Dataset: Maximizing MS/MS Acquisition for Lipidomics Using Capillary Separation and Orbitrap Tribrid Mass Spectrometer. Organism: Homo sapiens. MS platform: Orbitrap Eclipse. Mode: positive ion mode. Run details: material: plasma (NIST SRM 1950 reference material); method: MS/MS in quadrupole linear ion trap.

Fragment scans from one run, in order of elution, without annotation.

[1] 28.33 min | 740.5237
dominant (50-100%): 184.1301 | major (20-50%): 185.0210 | minor (5-20%): 186.0400 / 599.5880 | trace (0-5%): 81.0950 / 86.0500 / 86.9360 / 119.1300 / 124.9510 / 147.0790 / 313.1291 / 321.1690 / 626.3310 / 667.2830 / 681.4490 / 681.7740

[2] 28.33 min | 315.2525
dominant (50-100%): 216.1351 | major (20-50%): 54.9061 / 56.9781 / 97.0140 / 102.0940 / 122.1130 / 123.1131 / 138.9830 / 140.1240 / 176.0620 / 203.2240 / 204.1190 | minor (5-20%): 68.9621 / 70.0370 / 71.0041 / 80.9990 / 83.0200 / 91.9830 / 150.0351 / 185.9641 / 225.0980 / 226.9700

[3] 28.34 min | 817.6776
dominant (50-100%): 184.0320 | major (20-50%): 636.5751 / 760.6321 | minor (5-20%): 86.1190 / 146.9980 / 185.1140 / 185.9700 / 614.6160 | trace (0-5%): 71.0791 / 86.9930 / 97.0181 / 104.0570 / 108.9790 / 121.0291 / 124.9290 / 307.2540 / 308.2250 / 613.6520 / 635.5750 / 637.0641 / 759.6121 / 761.2540

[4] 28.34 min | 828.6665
dominant (50-100%): 184.0170 | major (20-50%): 185.0311 | minor (5-20%): 86.0800 / 186.0851 / 645.5250 / 769.6230 / 828.6671 | trace (0-5%): 87.0440 / 124.9670 / 146.8421 / 162.9070

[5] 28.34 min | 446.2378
dominant (50-100%): 99.0171 / 360.0771 | major (20-50%): 73.0810 / 359.0230 | minor (5-20%): 74.1040 / 91.0680 / 149.0631 / 149.9341 / 166.9760 / 167.9871 / 185.2271 / 203.0560 / 204.1320 / 205.1431 / 225.0111 / 269.1070 / 326.2380 / 341.9720 / 446.2361 | trace (0-5%): 70.9380 / 313.2180 / 343.9660

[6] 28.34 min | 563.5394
dominant (50-100%): 69.0421 / 71.0640 / 83.0340 / 97.0790 | major (20-50%): 81.1100 / 85.0981 / 95.1020 / 111.1341 | minor (5-20%): 66.9440 / 109.0990 / 123.0960 / 125.0931 / 135.0861 / 137.1570 / 297.2680 / 507.3170 / 507.6771 | trace (0-5%): 92.9150 / 121.0370 / 149.1490 / 150.9440 / 307.2141

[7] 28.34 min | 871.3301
dominant (50-100%): 314.3260 | minor (5-20%): 86.0800 / 184.1920 / 494.9570 / 495.3020 / 688.5170 / 812.5031 / 854.4120 | trace (0-5%): 146.9181 / 209.1300 / 504.2920 / 506.4050 / 520.8561 / 540.8810 / 562.8151 / 578.6530 / 679.1630 / 702.0280 / 786.6420 / 810.9280 / 813.1371 / 853.6120

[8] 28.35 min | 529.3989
dominant (50-100%): 104.1210 / 184.0950 | major (20-50%): 105.0281 / 185.0650 / 512.3630 | minor (5-20%): 86.0960 / 347.3910 / 369.3651 | trace (0-5%): 85.0171 / 102.0571 / 121.0401 / 123.0241 / 127.0480 / 243.0310 / 285.2630 / 291.0961 / 336.2630 / 418.3110 / 453.2100 / 467.5321 / 471.4571 / 495.2690

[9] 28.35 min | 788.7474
dominant (50-100%): 183.8820 | major (20-50%): 86.9620 | minor (5-20%): 504.4410 / 524.4230 / 605.6381 | trace (0-5%): 98.0410 / 99.0980 / 186.0070 / 496.3900 / 506.4060 / 522.4330

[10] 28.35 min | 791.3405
dominant (50-100%): 184.1071 | major (20-50%): 185.0530 / 186.0350 | minor (5-20%): 187.0701 / 315.3521 | trace (0-5%): 87.0690 / 125.1070 / 314.2430 / 651.5690 / 733.5090 / 775.4130

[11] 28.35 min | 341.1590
dominant (50-100%): 73.0321 / 91.0400 / 98.9591 | major (20-50%): 324.9160 | minor (5-20%): 54.9501 / 57.0421 / 71.0640 / 81.0240 / 83.0880 / 85.0930 / 95.1071 / 97.0321 | trace (0-5%): 66.9631 / 69.0120 / 70.0510 / 108.9940 / 121.0750 / 137.1710 / 189.2181 / 225.1430 / 269.0220 / 285.1660

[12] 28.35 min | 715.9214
dominant (50-100%): 184.0591 | major (20-50%): 428.7350 | minor (5-20%): 386.7220 / 470.7630 / 495.9070 / 512.7430 / 523.7690 / 544.9650 / 580.9400 / 607.9980 | trace (0-5%): 358.6940 / 387.0650 / 427.6970 / 443.7961 / 469.9030 / 485.7870 / 513.0651 / 516.8201 / 524.1431 / 565.8721 / 566.9191 / 593.8920
